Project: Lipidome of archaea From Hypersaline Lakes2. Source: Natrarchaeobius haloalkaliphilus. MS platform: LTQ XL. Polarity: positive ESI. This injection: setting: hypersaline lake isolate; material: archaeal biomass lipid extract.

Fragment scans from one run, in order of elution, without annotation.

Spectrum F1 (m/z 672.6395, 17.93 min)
m/z: 654.5748 rel_int: 100
m/z: 510.4648 rel_int: 56
m/z: 655.5223 rel_int: 37
m/z: 492.5376 rel_int: 23
m/z: 653.5562 rel_int: 20
m/z: 621.4418 rel_int: 19
m/z: 620.6105 rel_int: 18
m/z: 611.9136 rel_int: 10
m/z: 511.4839 rel_int: 9
m/z: 259.2609 rel_int: 6
m/z: 493.5796 rel_int: 4
m/z: 345.2516 rel_int: 3
m/z: 652.7748 rel_int: 3
m/z: 577.7675 rel_int: 3
m/z: 593.5428 rel_int: 3
m/z: 612.8423 rel_int: 3
m/z: 431.2652 rel_int: 2
m/z: 155.1754 rel_int: 2
m/z: 656.5090 rel_int: 2

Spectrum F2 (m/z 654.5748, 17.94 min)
m/z: 474.4926 rel_int: 100
m/z: 635.2493 rel_int: 37
m/z: 373.4044 rel_int: 22
m/z: 636.2008 rel_int: 14
m/z: 493.6857 rel_int: 10
m/z: 525.3182 rel_int: 9
m/z: 637.5019 rel_int: 8
m/z: 374.3643 rel_int: 8
m/z: 276.3461 rel_int: 7
m/z: 597.5027 rel_int: 7
m/z: 611.6425 rel_int: 6
m/z: 463.6856 rel_int: 5
m/z: 603.2776 rel_int: 5
m/z: 477.6544 rel_int: 5
m/z: 617.4479 rel_int: 4
m/z: 579.1620 rel_int: 4
m/z: 580.8539 rel_int: 3
m/z: 508.4528 rel_int: 3
m/z: 543.5964 rel_int: 3
m/z: 507.5380 rel_int: 3
m/z: 517.3232 rel_int: 3
m/z: 618.4970 rel_int: 3

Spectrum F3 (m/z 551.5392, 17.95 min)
m/z: 327.3326 rel_int: 100
m/z: 357.2507 rel_int: 64
m/z: 133.0722 rel_int: 43
m/z: 313.3412 rel_int: 38
m/z: 177.2141 rel_int: 31
m/z: 221.1869 rel_int: 22
m/z: 463.4737 rel_int: 21
m/z: 533.5592 rel_int: 20
m/z: 507.5781 rel_int: 16
m/z: 269.2693 rel_int: 13
m/z: 328.2717 rel_int: 12
m/z: 309.2607 rel_int: 11
m/z: 358.3839 rel_int: 11
m/z: 464.4477 rel_int: 7
m/z: 265.2792 rel_int: 7
m/z: 532.9098 rel_int: 6
m/z: 134.1392 rel_int: 5
m/z: 283.2801 rel_int: 5
m/z: 531.3383 rel_int: 5
m/z: 534.6101 rel_int: 4
m/z: 239.1943 rel_int: 4
m/z: 419.3333 rel_int: 4

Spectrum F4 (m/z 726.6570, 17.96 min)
m/z: 708.6230 rel_int: 100
m/z: 709.6533 rel_int: 29
m/z: 564.4310 rel_int: 12
m/z: 546.6125 rel_int: 11
m/z: 368.4155 rel_int: 4
m/z: 547.7020 rel_int: 3
m/z: 341.4238 rel_int: 3
m/z: 565.4141 rel_int: 3
m/z: 710.4461 rel_int: 2
m/z: 706.6326 rel_int: 2

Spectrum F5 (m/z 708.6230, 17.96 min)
m/z: 528.5197 rel_int: 100
m/z: 208.2356 rel_int: 78
m/z: 546.6799 rel_int: 28
m/z: 529.5755 rel_int: 24
m/z: 530.5403 rel_int: 22
m/z: 547.7188 rel_int: 8
m/z: 209.1909 rel_int: 6
m/z: 531.6536 rel_int: 5
m/z: 517.5443 rel_int: 3
m/z: 516.5215 rel_int: 3
m/z: 689.6558 rel_int: 2

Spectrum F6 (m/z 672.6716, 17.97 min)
m/z: 654.6092 rel_int: 100
m/z: 510.4877 rel_int: 46
m/z: 655.5488 rel_int: 36
m/z: 620.6325 rel_int: 31
m/z: 621.4726 rel_int: 23
m/z: 492.5219 rel_int: 19
m/z: 653.3980 rel_int: 14
m/z: 611.9943 rel_int: 13
m/z: 511.4630 rel_int: 10
m/z: 259.2275 rel_int: 6
m/z: 568.9765 rel_int: 4
m/z: 345.1767 rel_int: 4
m/z: 493.5813 rel_int: 3
m/z: 173.2224 rel_int: 3
m/z: 431.2423 rel_int: 2
m/z: 652.4323 rel_int: 2
m/z: 577.5671 rel_int: 2
m/z: 637.6236 rel_int: 2

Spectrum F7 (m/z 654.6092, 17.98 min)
m/z: 474.5665 rel_int: 100
m/z: 635.3256 rel_int: 25
m/z: 492.4420 rel_int: 24
m/z: 475.6607 rel_int: 15
m/z: 476.6861 rel_int: 15
m/z: 636.3519 rel_int: 14
m/z: 373.2010 rel_int: 12
m/z: 637.5009 rel_int: 7
m/z: 646.4009 rel_int: 6
m/z: 462.8008 rel_int: 6
m/z: 603.1661 rel_int: 5
m/z: 374.3685 rel_int: 5
m/z: 617.9680 rel_int: 4
m/z: 587.3948 rel_int: 4
m/z: 493.5750 rel_int: 4
m/z: 612.0953 rel_int: 4
m/z: 618.6273 rel_int: 4
m/z: 525.5234 rel_int: 4
m/z: 581.1612 rel_int: 4
m/z: 345.1015 rel_int: 3
m/z: 582.4183 rel_int: 3
m/z: 532.5908 rel_int: 3

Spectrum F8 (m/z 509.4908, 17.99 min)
m/z: 327.3135 rel_int: 100
m/z: 315.2896 rel_int: 46
m/z: 133.1352 rel_int: 39
m/z: 271.3058 rel_int: 25
m/z: 177.1677 rel_int: 25
m/z: 221.2168 rel_int: 21
m/z: 421.4272 rel_int: 18
m/z: 328.3401 rel_int: 12
m/z: 309.2597 rel_int: 10
m/z: 265.1915 rel_int: 10
m/z: 465.3636 rel_int: 8
m/z: 227.1057 rel_int: 8
m/z: 316.3292 rel_int: 8
m/z: 117.1601 rel_int: 6
m/z: 489.3625 rel_int: 5
m/z: 491.4271 rel_int: 5
m/z: 272.2882 rel_int: 4
m/z: 466.4168 rel_int: 4
m/z: 283.1689 rel_int: 4
m/z: 403.2669 rel_int: 4
m/z: 507.4057 rel_int: 4
m/z: 463.3105 rel_int: 3

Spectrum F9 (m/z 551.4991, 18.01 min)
m/z: 327.3796 rel_int: 100
m/z: 357.2684 rel_int: 54
m/z: 177.1805 rel_int: 30
m/z: 533.5190 rel_int: 24
m/z: 463.4624 rel_int: 21
m/z: 507.5649 rel_int: 16
m/z: 269.2971 rel_int: 16
m/z: 358.2487 rel_int: 15
m/z: 221.1977 rel_int: 11
m/z: 239.1942 rel_int: 8
m/z: 309.1440 rel_int: 7
m/z: 531.5206 rel_int: 7
m/z: 283.2444 rel_int: 6
m/z: 117.1597 rel_int: 6
m/z: 508.4708 rel_int: 5
m/z: 534.5943 rel_int: 4
m/z: 401.3665 rel_int: 3
m/z: 532.2334 rel_int: 3
m/z: 178.1315 rel_int: 3
m/z: 491.3749 rel_int: 3
m/z: 222.1670 rel_int: 2

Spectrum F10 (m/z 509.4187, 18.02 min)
m/z: 327.3090 rel_int: 100
m/z: 315.2601 rel_int: 40
m/z: 133.1585 rel_int: 33
m/z: 177.1633 rel_int: 20
m/z: 271.2536 rel_int: 19
m/z: 221.1459 rel_int: 17
m/z: 421.4923 rel_int: 15
m/z: 328.3149 rel_int: 12
m/z: 309.2451 rel_int: 12
m/z: 465.5457 rel_int: 11
m/z: 265.1425 rel_int: 9
m/z: 489.4029 rel_int: 8
m/z: 227.0717 rel_int: 8
m/z: 239.2593 rel_int: 6
m/z: 316.3278 rel_int: 6
m/z: 283.2306 rel_int: 5
m/z: 422.4879 rel_int: 4
m/z: 403.2534 rel_int: 3
m/z: 463.2940 rel_int: 3
m/z: 507.3976 rel_int: 2
m/z: 183.1089 rel_int: 2
m/z: 490.4287 rel_int: 2

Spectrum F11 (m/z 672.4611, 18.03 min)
m/z: 654.7050 rel_int: 100
m/z: 510.4120 rel_int: 42
m/z: 620.9271 rel_int: 34
m/z: 655.7567 rel_int: 26
m/z: 653.3848 rel_int: 25
m/z: 492.5278 rel_int: 14
m/z: 611.7353 rel_int: 8
m/z: 259.1759 rel_int: 7
m/z: 621.8138 rel_int: 6
m/z: 345.2722 rel_int: 6
m/z: 511.4975 rel_int: 5
m/z: 612.6046 rel_int: 4
m/z: 569.0364 rel_int: 4
m/z: 577.6896 rel_int: 3
m/z: 593.7623 rel_int: 2
m/z: 173.1558 rel_int: 2
m/z: 466.2545 rel_int: 2
m/z: 241.0452 rel_int: 2

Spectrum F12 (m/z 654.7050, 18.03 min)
m/z: 474.5663 rel_int: 100
m/z: 635.3624 rel_int: 54
m/z: 492.5468 rel_int: 41
m/z: 373.3355 rel_int: 35
m/z: 476.6712 rel_int: 29
m/z: 636.5148 rel_int: 22
m/z: 646.4688 rel_int: 11
m/z: 587.7042 rel_int: 11
m/z: 475.9185 rel_int: 10
m/z: 374.1399 rel_int: 8
m/z: 535.1461 rel_int: 8
m/z: 596.5539 rel_int: 8
m/z: 522.6093 rel_int: 7
m/z: 612.2156 rel_int: 7
m/z: 617.2297 rel_int: 6
m/z: 507.3182 rel_int: 6
m/z: 215.1330 rel_int: 6
m/z: 431.1670 rel_int: 5
m/z: 621.1602 rel_int: 5
m/z: 571.0519 rel_int: 4
m/z: 631.6500 rel_int: 4
m/z: 612.8370 rel_int: 4

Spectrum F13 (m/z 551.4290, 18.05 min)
m/z: 327.3065 rel_int: 100
m/z: 357.2835 rel_int: 54
m/z: 533.4954 rel_int: 34
m/z: 313.3638 rel_int: 29
m/z: 463.4991 rel_int: 23
m/z: 269.3193 rel_int: 21
m/z: 507.4031 rel_int: 17
m/z: 221.0709 rel_int: 16
m/z: 309.2452 rel_int: 12
m/z: 358.2617 rel_int: 12
m/z: 265.2922 rel_int: 11
m/z: 328.3130 rel_int: 9
m/z: 532.5076 rel_int: 9
m/z: 117.1205 rel_int: 8
m/z: 534.5684 rel_int: 8
m/z: 508.5323 rel_int: 6
m/z: 314.3536 rel_int: 6
m/z: 531.5397 rel_int: 5
m/z: 464.5052 rel_int: 5
m/z: 445.3172 rel_int: 5
m/z: 134.1443 rel_int: 4
m/z: 270.2200 rel_int: 3

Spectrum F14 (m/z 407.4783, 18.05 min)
m/z: 360.3943 rel_int: 100
m/z: 361.3850 rel_int: 22
m/z: 362.3643 rel_int: 4

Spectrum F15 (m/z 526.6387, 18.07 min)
m/z: 509.4805 rel_int: 100
m/z: 510.5191 rel_int: 29
m/z: 507.3652 rel_int: 12
m/z: 327.2625 rel_int: 6
m/z: 508.5660 rel_int: 6
m/z: 506.4009 rel_int: 2

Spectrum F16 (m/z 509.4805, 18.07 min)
m/z: 327.2628 rel_int: 100
m/z: 315.2208 rel_int: 45
m/z: 133.1421 rel_int: 33
m/z: 177.1795 rel_int: 23
m/z: 271.3020 rel_int: 19
m/z: 421.3788 rel_int: 14
m/z: 221.2464 rel_int: 13
m/z: 328.3022 rel_int: 11
m/z: 465.5557 rel_int: 11
m/z: 489.4028 rel_int: 9
m/z: 309.2922 rel_int: 9
m/z: 265.2184 rel_int: 8
m/z: 316.2209 rel_int: 6
m/z: 227.1478 rel_int: 6
m/z: 507.5290 rel_int: 6
m/z: 422.4335 rel_int: 4
m/z: 490.3289 rel_int: 4
m/z: 463.4005 rel_int: 3
m/z: 272.3234 rel_int: 3
m/z: 491.3765 rel_int: 3
m/z: 222.2047 rel_int: 2
m/z: 134.1756 rel_int: 2

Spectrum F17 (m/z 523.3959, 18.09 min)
m/z: 327.3184 rel_int: 100
m/z: 329.2526 rel_int: 46
m/z: 505.4904 rel_int: 38
m/z: 285.2881 rel_int: 30
m/z: 177.0773 rel_int: 24
m/z: 435.3434 rel_int: 22
m/z: 221.1969 rel_int: 20
m/z: 479.4963 rel_int: 15
m/z: 487.3963 rel_int: 14
m/z: 265.1176 rel_int: 12
m/z: 328.3386 rel_int: 10
m/z: 506.5165 rel_int: 9
m/z: 503.4449 rel_int: 8
m/z: 436.4111 rel_int: 8
m/z: 309.2802 rel_int: 7
m/z: 399.4077 rel_int: 6
m/z: 286.3047 rel_int: 6
m/z: 417.2083 rel_int: 6
m/z: 504.8459 rel_int: 6
m/z: 283.1544 rel_int: 5
m/z: 480.5311 rel_int: 4
m/z: 330.3078 rel_int: 4

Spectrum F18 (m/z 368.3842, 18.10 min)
m/z: 350.3936 rel_int: 100
m/z: 333.3763 rel_int: 24
m/z: 352.3985 rel_int: 6
m/z: 125.1558 rel_int: 5
m/z: 193.2150 rel_int: 3
m/z: 316.1797 rel_int: 3
m/z: 161.1024 rel_int: 2
m/z: 267.0439 rel_int: 2

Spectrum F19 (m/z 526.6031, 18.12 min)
m/z: 509.5523 rel_int: 100
m/z: 510.5062 rel_int: 24
m/z: 507.4231 rel_int: 13
m/z: 327.2650 rel_int: 8
m/z: 508.4200 rel_int: 4

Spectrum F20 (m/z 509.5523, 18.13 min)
m/z: 327.3051 rel_int: 100
m/z: 315.2177 rel_int: 46
m/z: 133.1095 rel_int: 36
m/z: 177.1255 rel_int: 21
m/z: 271.2735 rel_int: 21
m/z: 421.3896 rel_int: 17
m/z: 221.2771 rel_int: 16
m/z: 465.4342 rel_int: 12
m/z: 489.3247 rel_int: 12
m/z: 309.2513 rel_int: 12
m/z: 328.3358 rel_int: 11
m/z: 316.2383 rel_int: 10
m/z: 265.2692 rel_int: 8
m/z: 377.3432 rel_int: 7
m/z: 507.4055 rel_int: 6
m/z: 227.2627 rel_int: 5
m/z: 403.3569 rel_int: 5
m/z: 283.3386 rel_int: 5
m/z: 490.2506 rel_int: 4
m/z: 183.2096 rel_int: 4
m/z: 422.5159 rel_int: 3
m/z: 463.4530 rel_int: 3

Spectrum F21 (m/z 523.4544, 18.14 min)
m/z: 327.2155 rel_int: 100
m/z: 329.2790 rel_int: 60
m/z: 505.3838 rel_int: 50
m/z: 133.1514 rel_int: 42
m/z: 285.2444 rel_int: 41
m/z: 177.2135 rel_int: 27
m/z: 221.1359 rel_int: 27
m/z: 435.4914 rel_int: 23
m/z: 479.5496 rel_int: 20
m/z: 309.3414 rel_int: 16
m/z: 506.4482 rel_int: 16
m/z: 487.4310 rel_int: 15
m/z: 328.2956 rel_int: 14
m/z: 265.2692 rel_int: 12
m/z: 283.1832 rel_int: 8
m/z: 286.3142 rel_int: 4
m/z: 161.1945 rel_int: 4
m/z: 488.5300 rel_int: 4
m/z: 503.4843 rel_int: 4
m/z: 391.3388 rel_int: 3
m/z: 480.5882 rel_int: 3
m/z: 392.4570 rel_int: 3

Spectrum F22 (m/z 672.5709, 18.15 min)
m/z: 654.6409 rel_int: 100
m/z: 620.9538 rel_int: 58
m/z: 655.6056 rel_int: 55
m/z: 653.4147 rel_int: 41
m/z: 510.3536 rel_int: 37
m/z: 492.5334 rel_int: 17
m/z: 259.1118 rel_int: 9
m/z: 611.6628 rel_int: 8
m/z: 612.4796 rel_int: 7
m/z: 511.2948 rel_int: 6
m/z: 593.5562 rel_int: 6
m/z: 569.3373 rel_int: 5
m/z: 621.9415 rel_int: 4
m/z: 670.4885 rel_int: 4
m/z: 345.2390 rel_int: 4
m/z: 568.6815 rel_int: 4
m/z: 380.1447 rel_int: 4
m/z: 577.9359 rel_int: 3
m/z: 431.1776 rel_int: 3
m/z: 635.1697 rel_int: 3
m/z: 636.4814 rel_int: 3
m/z: 155.1000 rel_int: 3

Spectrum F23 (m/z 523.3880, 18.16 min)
m/z: 327.3478 rel_int: 100
m/z: 505.4064 rel_int: 46
m/z: 329.1972 rel_int: 43
m/z: 133.1135 rel_int: 36
m/z: 177.1015 rel_int: 30
m/z: 285.2695 rel_int: 29
m/z: 435.3776 rel_int: 18
m/z: 221.2631 rel_int: 16
m/z: 487.4595 rel_int: 15
m/z: 479.3742 rel_int: 15
m/z: 265.1163 rel_int: 13
m/z: 309.1995 rel_int: 12
m/z: 506.4823 rel_int: 8
m/z: 239.2507 rel_int: 7
m/z: 330.2305 rel_int: 7
m/z: 283.3108 rel_int: 5
m/z: 488.4669 rel_int: 4
m/z: 504.5056 rel_int: 4
m/z: 399.1527 rel_int: 3
m/z: 503.5146 rel_int: 3
m/z: 436.4101 rel_int: 3
m/z: 417.4878 rel_int: 3

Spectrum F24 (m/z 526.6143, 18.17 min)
m/z: 509.3786 rel_int: 100
m/z: 510.4698 rel_int: 32
m/z: 507.3610 rel_int: 17
m/z: 508.4760 rel_int: 7
m/z: 327.3461 rel_int: 7
m/z: 506.6519 rel_int: 3
m/z: 328.2539 rel_int: 2

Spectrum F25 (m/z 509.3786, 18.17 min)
m/z: 327.2541 rel_int: 100
m/z: 315.2298 rel_int: 54
m/z: 133.0904 rel_int: 33
m/z: 177.1646 rel_int: 26
m/z: 489.3568 rel_int: 20
m/z: 421.4512 rel_int: 18
m/z: 221.2185 rel_int: 17
m/z: 328.3333 rel_int: 15
m/z: 465.5416 rel_int: 12
m/z: 507.4503 rel_int: 11
m/z: 309.2867 rel_int: 9
m/z: 316.2557 rel_int: 9
m/z: 265.2072 rel_int: 8
m/z: 490.4023 rel_int: 6
m/z: 463.3520 rel_int: 6
m/z: 403.2781 rel_int: 6
m/z: 491.3878 rel_int: 6
m/z: 422.4884 rel_int: 5
m/z: 239.2321 rel_int: 5
m/z: 183.1753 rel_int: 4
m/z: 377.4311 rel_int: 4
m/z: 359.1729 rel_int: 3

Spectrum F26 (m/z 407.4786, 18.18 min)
m/z: 360.3975 rel_int: 100
m/z: 362.4264 rel_int: 3
m/z: 391.4148 rel_int: 2

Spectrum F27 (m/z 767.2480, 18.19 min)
m/z: 384.3116 rel_int: 100
m/z: 338.3788 rel_int: 61
m/z: 713.9583 rel_int: 14
m/z: 748.6943 rel_int: 12
m/z: 747.6887 rel_int: 8
m/z: 750.5228 rel_int: 5
m/z: 749.6091 rel_int: 5
m/z: 705.5788 rel_int: 3
m/z: 764.5590 rel_int: 3
m/z: 368.4083 rel_int: 3
m/z: 751.3452 rel_int: 3
m/z: 523.6089 rel_int: 2
m/z: 704.7240 rel_int: 2

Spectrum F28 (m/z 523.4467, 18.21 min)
m/z: 327.2817 rel_int: 100
m/z: 329.2663 rel_int: 50
m/z: 505.3563 rel_int: 38
m/z: 285.2619 rel_int: 34
m/z: 177.0840 rel_int: 30
m/z: 435.4045 rel_int: 22
m/z: 221.2265 rel_int: 21
m/z: 328.3969 rel_int: 16
m/z: 479.3897 rel_int: 14
m/z: 487.5166 rel_int: 14
m/z: 330.2650 rel_int: 11
m/z: 265.2651 rel_int: 10
m/z: 309.3216 rel_int: 10
m/z: 239.1106 rel_int: 8
m/z: 283.1467 rel_int: 6
m/z: 506.4381 rel_int: 6
m/z: 117.1191 rel_int: 5
m/z: 241.2753 rel_int: 5
m/z: 436.4288 rel_int: 5
m/z: 286.3469 rel_int: 4
m/z: 503.4070 rel_int: 4
m/z: 417.3940 rel_int: 3

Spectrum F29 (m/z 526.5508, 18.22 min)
m/z: 509.4512 rel_int: 100
m/z: 510.5443 rel_int: 32
m/z: 507.3864 rel_int: 20
m/z: 327.2851 rel_int: 7
m/z: 508.3390 rel_int: 6
m/z: 506.6138 rel_int: 3
m/z: 328.2971 rel_int: 2

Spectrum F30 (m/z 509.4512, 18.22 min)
m/z: 327.2732 rel_int: 100
m/z: 315.2514 rel_int: 48
m/z: 177.0816 rel_int: 27
m/z: 489.3333 rel_int: 26
m/z: 421.3105 rel_int: 21
m/z: 221.2199 rel_int: 19
m/z: 465.4961 rel_int: 14
m/z: 328.2834 rel_int: 14
m/z: 309.2730 rel_int: 12
m/z: 507.4728 rel_int: 11
m/z: 463.3857 rel_int: 7
m/z: 316.3523 rel_int: 7
m/z: 403.2486 rel_int: 7
m/z: 227.0502 rel_int: 7
m/z: 490.4973 rel_int: 6
m/z: 265.2993 rel_int: 6
m/z: 283.2656 rel_int: 6
m/z: 239.2021 rel_int: 5
m/z: 422.4197 rel_int: 4
m/z: 134.1096 rel_int: 3
m/z: 377.3408 rel_int: 3
m/z: 261.3113 rel_int: 2
